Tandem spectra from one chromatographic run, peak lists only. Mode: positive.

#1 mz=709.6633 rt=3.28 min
strong (>30%): 390.042 391.048
medium (5-30%): 392.035 408.057 423.084 441.099 534.084 545.137 585.136 622.026

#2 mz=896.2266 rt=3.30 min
strong (>30%): 408.054 896.228
medium (5-30%): 348.086 390.043 409.056 552.095 732.151 734.174 735.177 894.214

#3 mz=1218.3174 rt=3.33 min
strong (>30%): 714.148 715.152 876.201 1218.316
medium (5-30%): 390.042 534.086 552.095 716.152 877.203 1038.257

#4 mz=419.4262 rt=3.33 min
strong (>30%): 348.088 374.066 390.042
medium (5-30%): 177.004 191.038 192.044 349.089 375.070 391.048 408.053

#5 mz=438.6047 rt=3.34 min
strong (>30%): 147.046 204.101 348.090 374.064 390.040 408.050
medium (5-30%): 253.082 292.201 349.091 392.281

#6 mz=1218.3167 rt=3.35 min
strong (>30%): 390.044 714.149 876.204 1218.318
medium (5-30%): 534.082 552.093 715.154 716.153 877.203 1038.256

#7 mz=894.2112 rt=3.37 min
strong (>30%): 408.053
medium (5-30%): 348.087 374.065 390.044 409.056 410.052 552.096 714.148 734.177 894.211

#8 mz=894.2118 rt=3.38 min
strong (>30%): 408.053
medium (5-30%): 348.086 374.064 390.042 409.057 410.053 552.095 553.099 714.148 894.210

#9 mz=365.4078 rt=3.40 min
strong (>30%): 348.085 349.088
medium (5-30%): 96.084 110.976 120.082 159.118 170.998 179.023 201.008 347.077

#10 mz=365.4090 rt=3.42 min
strong (>30%): 191.082 348.086
medium (5-30%): 98.974 137.047 198.970 209.091 219.018 307.134 349.086 350.135

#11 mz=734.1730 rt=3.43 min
strong (>30%): 348.086 408.053
medium (5-30%): 349.091 374.066 390.042 409.056 410.054 552.098 734.174
weak (<5%): 732.155

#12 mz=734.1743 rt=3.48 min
strong (>30%): 348.086 390.044 408.053
medium (5-30%): 349.089 374.069 391.047 409.054 534.094 552.092 734.182

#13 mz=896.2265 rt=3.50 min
strong (>30%): 390.042 408.052 534.088 552.097 714.148 715.151 896.230
medium (5-30%): 391.046 535.088 716.155

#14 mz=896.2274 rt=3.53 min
strong (>30%): 390.042 408.052 552.092 714.144 715.158 734.179 896.224
medium (5-30%): 391.044 534.091 735.168

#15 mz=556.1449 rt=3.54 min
strong (>30%): 348.087 374.068 392.075 556.144
medium (5-30%): 172.074 184.073 349.105 390.038 393.080 408.053

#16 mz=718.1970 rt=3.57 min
strong (>30%): 374.069 390.037 536.117 537.125 718.198
medium (5-30%): 348.090 391.053 392.078 409.062 716.190

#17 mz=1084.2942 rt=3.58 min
strong (>30%): 552.093 714.150 1084.287
medium (5-30%): 390.041 534.077 553.103 715.157 716.144 876.187 1080.254

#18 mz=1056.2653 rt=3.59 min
strong (>30%): 552.096 714.148 715.151 876.200 1056.265
medium (5-30%): 390.042 553.099 716.151 877.206 1038.255

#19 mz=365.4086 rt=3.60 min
strong (>30%): 348.085
medium (5-30%): 98.977 101.060 116.986 140.981 179.039 201.000 213.085 219.015 349.090

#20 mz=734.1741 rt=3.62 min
strong (>30%): 390.042 408.053 734.174
medium (5-30%): 348.087 374.066 391.046 392.044 409.056 534.084 552.095

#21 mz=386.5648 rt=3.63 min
strong (>30%): 84.081 143.091 167.016 183.090 191.023 235.074 239.041 257.052 259.103 265.080

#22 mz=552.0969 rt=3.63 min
strong (>30%): 348.089 374.066 390.041 392.077
medium (5-30%): 81.033 138.056 257.118 349.088 408.051 552.101

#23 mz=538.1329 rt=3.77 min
strong (>30%): 348.084 392.074 538.135
medium (5-30%): 349.084 374.068 375.068 393.084
weak (<5%): 257.106 281.069 536.440

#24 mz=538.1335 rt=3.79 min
strong (>30%): 374.066 392.077 538.131
medium (5-30%): 120.083 213.127 289.155 348.086 375.070 393.081 471.249

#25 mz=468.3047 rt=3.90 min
strong (>30%): 110.070 344.171 468.301
medium (5-30%): 133.089 156.080 285.160 345.174 420.285 422.303 466.296

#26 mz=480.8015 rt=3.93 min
strong (>30%): 95.059 117.056 145.104 156.078 374.061 420.287 421.310 438.292 443.215 466.281

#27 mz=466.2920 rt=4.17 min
strong (>30%): 420.283 466.291
medium (5-30%): 95.061 110.072 137.047 139.052 156.076 295.227 421.287 422.294

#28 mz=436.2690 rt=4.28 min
strong (>30%): 124.039
medium (5-30%): 125.044 135.118 145.102 162.089 190.122 199.145 259.099 324.195 374.163

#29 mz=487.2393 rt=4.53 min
strong (>30%): 353.246 371.258
medium (5-30%): 259.169 301.218 335.236 336.238 354.251 372.261
weak (<5%): 243.174 245.150

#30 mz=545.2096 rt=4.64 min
strong (>30%): 411.220 429.231 447.243 527.197 545.208
medium (5-30%): 393.207 430.236 465.251 509.187 528.201

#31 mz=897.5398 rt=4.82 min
strong (>30%): 355.263 373.273
medium (5-30%): 356.265 374.276
weak (<5%): 313.219 337.251 338.254 357.266 391.287 431.280

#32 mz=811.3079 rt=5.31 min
strong (>30%): 409.160 425.135 426.143
medium (5-30%): 120.081 136.079 159.096 201.123 227.110 265.117 427.137

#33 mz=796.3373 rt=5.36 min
strong (>30%): 409.160
medium (5-30%): 120.081 129.101 130.105 136.076 153.105 159.089 409.237 410.162 447.226

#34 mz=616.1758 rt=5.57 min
strong (>30%): 557.160 616.173
medium (5-30%): 558.168 614.182
weak (<5%): 162.121 409.167 539.159 540.002 555.166 614.400

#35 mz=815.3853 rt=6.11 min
strong (>30%): 361.036 377.028 815.375
medium (5-30%): 136.075 191.181 201.167 203.179 261.186 439.354 440.358

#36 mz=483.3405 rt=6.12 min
strong (>30%): 483.341
medium (5-30%): 103.058 119.085 143.044 172.092 174.993 325.147 349.685 353.160 371.226

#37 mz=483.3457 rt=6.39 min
strong (>30%): 481.327 483.342
medium (5-30%): 169.046 465.377
weak (<5%): 133.084 152.976 177.981 182.116 308.979 324.908

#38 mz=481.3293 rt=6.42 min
strong (>30%): 481.328
medium (5-30%): 83.104 162.052 187.037 243.142 266.928 314.025 326.962 426.046 479.316

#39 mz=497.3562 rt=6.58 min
strong (>30%): 184.073 497.357
medium (5-30%): 104.107 125.004 185.079 313.271
weak (<5%): 258.104 478.322 479.315 480.314

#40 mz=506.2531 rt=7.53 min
strong (>30%): 105.071 249.111
medium (5-30%): 106.072 111.043 119.049 121.066 129.056 250.112
weak (<5%): 193.088 465.331

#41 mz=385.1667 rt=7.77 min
strong (>30%): 140.984 142.999 149.011 153.992 167.000 170.993 174.989 189.007 190.999 209.011

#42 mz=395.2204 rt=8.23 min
strong (>30%): 170.995 173.008 174.991 177.006 189.006 191.003 199.024 203.020
medium (5-30%): 143.000 176.986

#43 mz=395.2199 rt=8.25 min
strong (>30%): 173.012 174.990 189.006
medium (5-30%): 134.997 170.995 176.987 177.005 181.053 203.022 367.201

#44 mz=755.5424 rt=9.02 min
strong (>30%): 87.046 99.083 117.092 233.176 389.250 447.290 563.383 621.416 679.470
medium (5-30%): 505.331

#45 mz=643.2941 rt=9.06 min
strong (>30%): 643.294
medium (5-30%): 223.051
weak (<5%): 118.087 140.069 271.204 276.997 284.823 375.172 418.854 623.322

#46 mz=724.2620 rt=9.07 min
strong (>30%): 683.235 684.236 685.233
medium (5-30%): 686.239
weak (<5%): 433.122 627.168 667.202 668.206 669.192 687.219

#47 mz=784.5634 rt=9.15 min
strong (>30%): 117.094 175.131 233.169 389.251 447.294 524.504 563.387 564.389 679.465 737.481

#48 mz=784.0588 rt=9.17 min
strong (>30%): 117.093 313.198 389.257 447.295 448.297 505.334 563.379 621.427 679.464 737.502

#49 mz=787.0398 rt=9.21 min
strong (>30%): 787.045
medium (5-30%): 184.073 197.119 331.209 389.253 447.292 503.350 505.338 563.373 679.466

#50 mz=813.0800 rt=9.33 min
strong (>30%): 157.124 371.240 447.288 505.338 563.384 621.422 622.421 679.465 737.504 795.537

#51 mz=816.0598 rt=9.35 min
strong (>30%): 447.294 816.067
medium (5-30%): 117.090 175.131 389.255 506.342 563.381 621.422 679.459 680.470

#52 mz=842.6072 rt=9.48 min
strong (>30%): 233.176 313.203 389.257 447.292 505.333 563.375 621.420 679.461 737.499 795.551

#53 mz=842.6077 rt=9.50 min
strong (>30%): 175.134 291.217 331.209 389.251 447.294 563.376 621.419 679.467 737.500 795.543

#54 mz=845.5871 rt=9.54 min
strong (>30%): 845.586
medium (5-30%): 260.165 389.257 447.297 505.332 563.384 621.412 622.430 843.589 844.084

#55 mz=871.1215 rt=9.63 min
strong (>30%): 115.076 117.092 175.134 233.175 447.298 563.380 621.421 679.460 737.515 795.544

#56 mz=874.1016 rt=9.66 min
strong (>30%): 874.108
medium (5-30%): 117.093 233.179 389.256 505.337 563.375 621.421 622.425 679.468 795.542

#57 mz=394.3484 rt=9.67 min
strong (>30%): 394.348
medium (5-30%): 134.097 322.255 323.260
weak (<5%): 93.961 134.124 135.105 179.043 251.165 324.265

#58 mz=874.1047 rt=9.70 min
strong (>30%): 874.106
medium (5-30%): 284.816 505.332 563.390 564.388 679.453 680.477 737.497 795.537 853.580

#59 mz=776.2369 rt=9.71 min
strong (>30%): 223.063 299.063 355.071 356.072 359.033
medium (5-30%): 285.013 300.065 360.027 371.104 373.083

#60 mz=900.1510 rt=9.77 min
strong (>30%): 117.090 175.134 389.251 447.291 505.337 563.375 621.427 679.463 737.508 795.543

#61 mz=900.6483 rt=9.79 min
strong (>30%): 117.090 175.133 389.254 447.294 505.333 563.383 621.421 679.455 737.504 795.552

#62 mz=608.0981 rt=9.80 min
strong (>30%): 99.081 101.100 233.171 331.206 389.254 409.269 447.293 505.333 506.342 545.365

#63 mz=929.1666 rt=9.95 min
strong (>30%): 175.131 233.175 389.250 505.337 563.380 621.418 622.416 679.458 737.509 795.542

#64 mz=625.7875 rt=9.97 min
strong (>30%): 623.033
medium (5-30%): 389.257 467.307 478.984 505.334 540.006 541.010 621.416 622.026 624.036

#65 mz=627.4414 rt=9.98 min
strong (>30%): 233.175 389.252 447.294 487.319 496.333 505.340 563.376 621.421 624.036
medium (5-30%): 496.832

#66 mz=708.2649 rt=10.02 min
strong (>30%): 667.239 668.242 669.237
medium (5-30%): 651.203 668.740 670.241 685.246 708.266
weak (<5%): 433.123 687.252

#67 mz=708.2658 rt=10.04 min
strong (>30%): 667.241 668.241 669.235
medium (5-30%): 651.206 653.223 669.169 670.231 685.253 687.247
weak (<5%): 667.737

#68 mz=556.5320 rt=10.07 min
strong (>30%): 266.284 284.297 520.510 538.516
medium (5-30%): 237.220 254.286 270.279 285.301 521.510 539.516

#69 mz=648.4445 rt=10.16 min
strong (>30%): 648.444
medium (5-30%): 117.094 186.126 313.204 371.238 389.248 409.264 447.296 505.337 621.428

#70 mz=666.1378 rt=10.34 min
strong (>30%): 313.199 389.252 438.780 447.293 467.309 505.329 506.340 564.387 621.423 622.415

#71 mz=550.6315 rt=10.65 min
strong (>30%): 550.627
medium (5-30%): 175.031 176.066 216.925 298.344 547.345
weak (<5%): 162.050 184.981 210.992 264.270

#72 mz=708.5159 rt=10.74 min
strong (>30%): 495.267 551.328 607.394 608.395 663.454 664.457
medium (5-30%): 439.204 496.270 552.333 706.482

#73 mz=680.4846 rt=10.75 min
strong (>30%): 495.267 551.329 607.391 663.454
medium (5-30%): 176.069 439.204 496.269 552.334 608.402 664.453

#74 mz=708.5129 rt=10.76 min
strong (>30%): 495.266 551.330 552.334 607.394 608.400 663.455
medium (5-30%): 439.207 496.271 664.458 706.482

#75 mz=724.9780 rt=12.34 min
strong (>30%): 701.961 703.959
medium (5-30%): 582.014 602.025 681.956 683.952 685.959 702.963 704.960 711.963

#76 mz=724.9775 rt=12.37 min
strong (>30%): 701.960 703.957
medium (5-30%): 582.018 602.022 681.956 683.963 685.951 702.963 711.958 724.976

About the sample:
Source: Mus musculus
Mass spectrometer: impact
Material: caecum tissue
Extract: methanol-water (1:1)
Method: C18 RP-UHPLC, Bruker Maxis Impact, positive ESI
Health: healthy
Data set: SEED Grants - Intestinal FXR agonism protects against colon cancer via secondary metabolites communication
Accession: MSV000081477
